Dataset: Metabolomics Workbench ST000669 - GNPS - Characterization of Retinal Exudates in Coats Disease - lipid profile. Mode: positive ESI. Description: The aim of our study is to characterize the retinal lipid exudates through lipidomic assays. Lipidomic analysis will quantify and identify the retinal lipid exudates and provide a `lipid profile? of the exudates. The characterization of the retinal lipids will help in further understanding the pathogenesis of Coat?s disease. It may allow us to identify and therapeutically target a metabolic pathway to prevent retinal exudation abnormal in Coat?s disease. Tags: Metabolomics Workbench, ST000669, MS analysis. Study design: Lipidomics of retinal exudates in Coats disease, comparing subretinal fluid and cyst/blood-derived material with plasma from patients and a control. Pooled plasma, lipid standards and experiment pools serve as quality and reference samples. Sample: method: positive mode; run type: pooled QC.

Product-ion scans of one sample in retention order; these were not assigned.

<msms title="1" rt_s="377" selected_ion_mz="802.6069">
<peak_mz>184.073 219.175 220.178 597.481 619.468 743.457 744.552 780.551 781.556 782.567</peak_mz>
<height>100 8 5 4 23 21 44 27 27 67</height>
</msms>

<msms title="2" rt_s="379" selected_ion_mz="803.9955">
<peak_mz>184.073 185.076 621.483 745.472 782.565 783.569 784.572</peak_mz>
<height>66 6 4 4 99 100 33</height>
</msms>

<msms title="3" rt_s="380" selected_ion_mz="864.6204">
<peak_mz>184.073 806.562 864.614</peak_mz>
<height>14 100 16</height>
</msms>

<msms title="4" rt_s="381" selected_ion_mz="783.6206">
<peak_mz>125.000 184.073 185.076 781.067</peak_mz>
<height>10 100 46 11</height>
</msms>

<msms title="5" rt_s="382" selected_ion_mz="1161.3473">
<peak_mz>184.073 758.566 759.573 780.551 781.553 782.567 783.571 806.566 1161.340</peak_mz>
<height>11 71 8 6 6 100 9 10 11</height>
</msms>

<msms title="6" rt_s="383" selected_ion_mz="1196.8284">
<peak_mz>184.075 621.478 758.554 758.591 760.582 780.523 780.562 782.565 783.544 783.572 804.551 805.552 806.562 806.590 807.537 807.564 807.594 828.544 829.575 830.555 1148.835 1196.838</peak_mz>
<height>17 8 21 8 17 16 25 82 6 19 35 23 70 16 6 6 10 28 22 21 27 100</height>
</msms>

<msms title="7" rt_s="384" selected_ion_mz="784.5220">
<peak_mz>184.073 185.076 186.078 782.067</peak_mz>
<height>100 39 16 4</height>
</msms>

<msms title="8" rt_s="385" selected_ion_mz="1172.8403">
<peak_mz>184.074 745.482 758.566 759.569 780.549 781.551 782.568 783.573 794.576 804.549 805.555 806.564 828.549 829.558 1172.841</peak_mz>
<height>19 4 61 23 47 24 100 22 4 42 27 23 14 4 68</height>
</msms>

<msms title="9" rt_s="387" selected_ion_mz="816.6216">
<peak_mz>184.073 758.566 816.610</peak_mz>
<height>22 100 19</height>
</msms>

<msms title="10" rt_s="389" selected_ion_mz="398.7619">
<peak_mz>163.014 319.194 337.207 398.761</peak_mz>
<height>5 100 9 30</height>
</msms>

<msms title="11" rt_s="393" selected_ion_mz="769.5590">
<peak_mz>184.073 580.535 597.481 721.475 758.565 759.572 760.574 761.576 762.579</peak_mz>
<height>43 5 12 15 100 9 12 9 5</height>
</msms>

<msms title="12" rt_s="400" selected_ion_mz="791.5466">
<peak_mz>184.074 185.076 650.519 758.569 759.573 782.566 783.571 784.580</peak_mz>
<height>100 12 5 34 11 46 26 12</height>
</msms>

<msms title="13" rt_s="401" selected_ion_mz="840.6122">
<peak_mz>184.074 782.565</peak_mz>
<height>16 100</height>
</msms>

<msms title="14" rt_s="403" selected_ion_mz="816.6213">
<peak_mz>184.074 758.568</peak_mz>
<height>32 100</height>
</msms>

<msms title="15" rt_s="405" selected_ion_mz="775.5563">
<peak_mz>184.073 185.075 186.077 385.274 386.277 390.276 391.280 509.289 634.525 757.522 758.568 759.568 760.556 766.572 767.574 773.588 775.547</peak_mz>
<height>8 2 1 13 15 7 5 1 7 1 4 1 1 1 1 1 100</height>
</msms>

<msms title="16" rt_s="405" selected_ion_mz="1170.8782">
<peak_mz>184.074 731.607 732.607 758.562 759.568 760.578 766.571 767.573 772.567 780.528 780.558 782.574 783.576 784.581 785.589 786.598 791.564 797.594 807.569 808.577 809.576 809.602</peak_mz>
<height>22 13 8 69 26 10 53 19 15 13 18 21 9 100 45 8 8 8 10 24 12 9</height>
</msms>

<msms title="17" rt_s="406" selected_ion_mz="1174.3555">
<peak_mz>184.073 732.604 743.580 746.567 747.488 758.565 759.572 760.570 767.586 772.584 780.548 781.546 782.570 783.566 784.582 785.582 796.582 806.564 807.560 808.586 831.573 1174.346</peak_mz>
<height>19 5 5 5 5 67 21 7 4 28 32 9 19 5 90 14 5 47 9 12 4 100</height>
</msms>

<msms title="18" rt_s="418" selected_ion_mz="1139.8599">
<peak_mz>184.073 758.565 759.565 760.581 761.586 784.579 1139.849</peak_mz>
<height>12 26 15 100 30 6 7</height>
</msms>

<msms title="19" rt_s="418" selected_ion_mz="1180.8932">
<peak_mz>184.073 734.573 757.614 758.567 759.552 760.584 761.593 768.584 782.570 783.564 783.619 784.583 785.586 790.580 794.600 794.628 795.616 808.586 810.575 810.606 811.594 834.601</peak_mz>
<height>29 10 10 27 7 100 24 12 23 14 7 31 7 7 10 6 7 24 8 12 13 21</height>
</msms>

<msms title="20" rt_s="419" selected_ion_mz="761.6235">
<peak_mz>125.000 184.073 185.076 759.151</peak_mz>
<height>8 100 45 9</height>
</msms>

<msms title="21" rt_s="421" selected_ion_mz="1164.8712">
<peak_mz>184.073 758.567 759.577 760.581 761.583 782.564 783.571 784.580 785.585 786.590 808.586 809.588 810.596 811.604 1164.862</peak_mz>
<height>19 23 9 100 31 11 6 11 6 9 6 9 47 17 42</height>
</msms>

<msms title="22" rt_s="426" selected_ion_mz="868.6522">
<peak_mz>184.073 810.597 868.642</peak_mz>
<height>13 100 19</height>
</msms>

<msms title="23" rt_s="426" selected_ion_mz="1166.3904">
<peak_mz>184.073 760.581 761.585 786.596 787.598 811.607</peak_mz>
<height>9 54 10 100 10 4</height>
</msms>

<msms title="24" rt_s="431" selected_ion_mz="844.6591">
<peak_mz>184.073 786.595</peak_mz>
<height>16 100</height>
</msms>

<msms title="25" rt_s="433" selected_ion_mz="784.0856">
<peak_mz>184.073 185.077 760.585 761.586 762.591 763.589</peak_mz>
<height>100 5 6 11 10 9</height>
</msms>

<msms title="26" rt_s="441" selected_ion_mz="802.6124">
<peak_mz>184.073 185.077 219.174 385.275 418.307 661.557 742.537 742.571 744.586 749.456 767.474 774.580 774.606 775.606 786.605 787.622 792.603 802.608</peak_mz>
<height>19 3 1 9 5 3 1 1 17 1 1 1 2 3 2 1 1 100</height>
</msms>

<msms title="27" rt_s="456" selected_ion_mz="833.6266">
<peak_mz>184.074 650.583 746.599 774.574 775.604</peak_mz>
<height>5 61 5 100 5</height>
</msms>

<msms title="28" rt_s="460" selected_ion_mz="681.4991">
<peak_mz>495.268 496.270 551.327 552.330 608.392 664.453</peak_mz>
<height>5 12 5 18 27 100</height>
</msms>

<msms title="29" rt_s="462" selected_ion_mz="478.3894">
<peak_mz>88.114 461.281 478.386</peak_mz>
<height>100 10 46</height>
</msms>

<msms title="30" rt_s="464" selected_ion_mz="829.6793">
<peak_mz>184.073 646.502 649.629 667.647 769.528 769.558 770.586 771.557 771.592 771.613 788.618 810.597 811.689 822.652 823.644 829.676</peak_mz>
<height>25 3 1 3 1 1 1 1 4 6 2 2 3 2 1 100</height>
</msms>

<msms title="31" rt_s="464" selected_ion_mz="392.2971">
<peak_mz>57.072 71.089 113.135 121.032 149.023 150.027 167.035 168.037 271.940 280.158 280.173</peak_mz>
<height>4 4 4 4 100 50 13 10 6 8 6</height>
</msms>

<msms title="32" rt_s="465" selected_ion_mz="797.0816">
<peak_mz>125.000 184.073 737.568 788.611</peak_mz>
<height>4 100 8 26</height>
</msms>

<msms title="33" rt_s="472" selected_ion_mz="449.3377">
<peak_mz>59.062 419.313 419.815 449.338</peak_mz>
<height>82 40 5 100</height>
</msms>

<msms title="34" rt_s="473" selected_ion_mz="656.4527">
<peak_mz>281.014 297.018 299.034 309.048 325.035 327.063 337.065 337.081 549.302 561.325 579.327 579.347 591.375 609.389 620.588 620.618 621.427 638.591 638.617 639.392 639.448 656.459</peak_mz>
<height>33 9 5 42 6 36 10 15 20 5 14 11 100 14 17 5 22 35 5 10 54 75</height>
</msms>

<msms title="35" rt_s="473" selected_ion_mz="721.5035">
<peak_mz>59.062 184.073 185.077 579.520 580.535 721.505</peak_mz>
<height>5 9 1 2 13 100</height>
</msms>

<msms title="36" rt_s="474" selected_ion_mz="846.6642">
<peak_mz>184.073 788.612</peak_mz>
<height>14 100</height>
</msms>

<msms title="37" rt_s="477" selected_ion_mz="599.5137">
<peak_mz>59.064 599.510</peak_mz>
<height>26 100</height>
</msms>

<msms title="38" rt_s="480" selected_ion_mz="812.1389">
<peak_mz>124.999 184.074 627.590 631.628 652.601 750.570 751.563 752.561 776.588 787.630 787.667 788.586 788.612 788.663 793.661 809.652 810.593 812.145</peak_mz>
<height>4 100 6 5 5 6 6 4 12 6 20 5 5 22 12 26 10 35</height>
</msms>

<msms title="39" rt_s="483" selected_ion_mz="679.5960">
<peak_mz>59.063 619.173 679.592</peak_mz>
<height>43 5 100</height>
</msms>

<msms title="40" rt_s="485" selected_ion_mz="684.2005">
<peak_mz>73.048 147.063 207.029 221.084 267.000 281.053 295.101 341.016 355.071 359.016 429.063 429.087 445.117 684.200</peak_mz>
<height>1 2 3 4 4 4 2 16 9 1 1 26 1 100</height>
</msms>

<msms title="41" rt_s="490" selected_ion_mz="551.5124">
<peak_mz>107.050 108.051 149.059 150.062 151.063 167.071 168.075 169.075 170.075 206.130 420.352 421.352 422.343 422.361 476.411 477.404 477.422 478.422 533.495 534.468 534.492 551.515</peak_mz>
<height>14 5 20 14 9 10 9 10 3 3 6 40 12 42 6 12 14 72 3 10 18 100</height>
</msms>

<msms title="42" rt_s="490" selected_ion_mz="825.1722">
<peak_mz>184.073 652.575 652.611 776.573 776.602 777.571 777.611 813.678 813.713 814.651 814.678 814.702 819.637 820.160 825.175</peak_mz>
<height>100 6 8 7 11 9 5 66 12 17 24 13 15 5 29</height>
</msms>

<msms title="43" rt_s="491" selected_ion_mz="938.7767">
<peak_mz>149.023 167.034 279.158 391.283 408.308 419.351 475.412 531.479 548.501 938.776</peak_mz>
<height>16 5 7 100 4 17 34 6 57 26</height>
</msms>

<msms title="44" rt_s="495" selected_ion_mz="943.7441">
<peak_mz>413.265 553.457 943.732</peak_mz>
<height>100 29 45</height>
</msms>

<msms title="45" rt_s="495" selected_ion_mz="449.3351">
<peak_mz>59.062 371.155 419.309</peak_mz>
<height>100 5 12</height>
</msms>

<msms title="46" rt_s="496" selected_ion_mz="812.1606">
<peak_mz>184.073 264.269 626.557 627.574 628.586 750.552 750.576 751.586 752.531 752.568 752.603 776.579 777.618 787.671 788.617 788.663 794.694 809.624 809.655 810.582 810.647 812.150</peak_mz>
<height>100 7 11 11 23 5 7 18 7 8 17 21 12 26 12 17 21 12 31 11 27 56</height>
</msms>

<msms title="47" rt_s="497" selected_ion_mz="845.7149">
<peak_mz>184.073 758.578 787.601 787.665 845.714</peak_mz>
<height>25 6 16 100 23</height>
</msms>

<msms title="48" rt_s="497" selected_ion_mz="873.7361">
<peak_mz>184.072 185.078 690.568 690.587 786.572 786.603 813.584 814.573 814.676 814.696 815.636 815.682 835.668 844.155 873.743</peak_mz>
<height>27 4 4 5 10 24 5 52 7 4 12 100 8 5 11</height>
</msms>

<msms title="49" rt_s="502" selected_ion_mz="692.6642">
<peak_mz>59.063 88.119 369.349 426.300 426.818 427.327 577.511 616.615 630.622 632.165 675.406 692.659</peak_mz>
<height>11 1 5 3 6 3 20 1 2 5 2 100</height>
</msms>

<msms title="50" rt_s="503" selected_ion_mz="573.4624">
<peak_mz>59.064 573.467</peak_mz>
<height>33 100</height>
</msms>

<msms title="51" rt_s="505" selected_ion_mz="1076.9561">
<peak_mz>149.060 167.067 419.351 475.412 529.460 530.470 531.474 548.502 652.564 686.592 810.625 823.670 824.662 835.672 1059.646 1059.922 1076.951</peak_mz>
<height>4 6 33 80 21 5 14 100 7 4 4 5 5 6 5 8 13</height>
</msms>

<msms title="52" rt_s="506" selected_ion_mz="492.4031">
<peak_mz>102.128 251.050 307.109 363.167 419.236 475.297 492.407</peak_mz>
<height>100 12 8 30 25 37 15</height>
</msms>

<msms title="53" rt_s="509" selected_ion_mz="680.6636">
<peak_mz>59.063 495.264 551.327 604.604 607.392 622.605 663.453 680.663</peak_mz>
<height>13 5 8 2 7 2 25 100</height>
</msms>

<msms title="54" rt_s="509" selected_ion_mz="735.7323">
<peak_mz>59.062 59.070 88.114 184.074 185.082 262.256 357.978 610.263 617.167 630.605 630.646 648.612 735.732</peak_mz>
<height>2 4 22 26 2 2 2 2 9 15 4 28 100</height>
</msms>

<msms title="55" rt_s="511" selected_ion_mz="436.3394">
<peak_mz>57.076 71.086 127.147 149.023 167.035 169.912 279.150 391.279 391.299 419.319 436.343</peak_mz>
<height>5 3 3 63 17 4 10 29 6 24 100</height>
</msms>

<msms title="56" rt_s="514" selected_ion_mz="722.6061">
<peak_mz>59.064 161.135 243.214 273.253 319.217 369.354 581.552 669.576 687.574 722.606</peak_mz>
<height>7 7 7 4 4 100 4 6 5 46</height>
</msms>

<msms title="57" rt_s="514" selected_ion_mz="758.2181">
<peak_mz>147.070 184.074 207.032 221.084 281.051 295.104 299.062 324.992 326.966 341.019 355.068 415.038 429.090 460.960 503.104 503.127 758.216</peak_mz>
<height>1 14 2 3 14 1 1 1 1 6 5 4 7 1 9 1 100</height>
</msms>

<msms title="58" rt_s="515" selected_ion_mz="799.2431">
<peak_mz>59.063 113.126 149.023 150.025 167.033 184.073 261.146 279.162 391.288 392.288 787.617 787.661 799.250</peak_mz>
<height>8 4 13 2 2 33 2 5 19 16 5 3 100</height>
</msms>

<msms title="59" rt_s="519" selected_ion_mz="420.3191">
<peak_mz>136.934 149.022 162.948 255.977 256.990 264.272 284.969 284.982 297.000 309.048 312.999 313.016 325.029 325.043 343.051 355.098 360.026 367.330 385.345 403.350 411.317 420.320</peak_mz>
<height>2 4 4 7 17 5 3 8 21 3 27 5 14 43 3 31 11 12 27 9 23 100</height>
</msms>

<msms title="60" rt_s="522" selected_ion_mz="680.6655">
<peak_mz>59.063 439.202 495.266 551.329 607.388 645.591 663.451 680.663</peak_mz>
<height>8 6 24 27 33 6 100 63</height>
</msms>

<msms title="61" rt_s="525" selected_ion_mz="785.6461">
<peak_mz>184.072 185.077 487.313 515.311 602.497 726.521 785.650</peak_mz>
<height>63 6 3 43 3 3 100</height>
</msms>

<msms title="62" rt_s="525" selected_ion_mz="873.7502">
<peak_mz>184.073 815.695</peak_mz>
<height>17 100</height>
</msms>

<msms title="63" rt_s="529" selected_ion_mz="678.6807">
<peak_mz>59.063 88.111 369.349 369.364 467.355 563.508 580.539 618.159 620.640 642.631 643.565 643.620 660.631 660.662 661.422 661.443 661.463 661.527 661.559 661.637 661.702 678.681</peak_mz>
<height>12 2 3 1 1 4 4 2 2 2 3 3 3 9 1 3 2 2 2 1 1 100</height>
</msms>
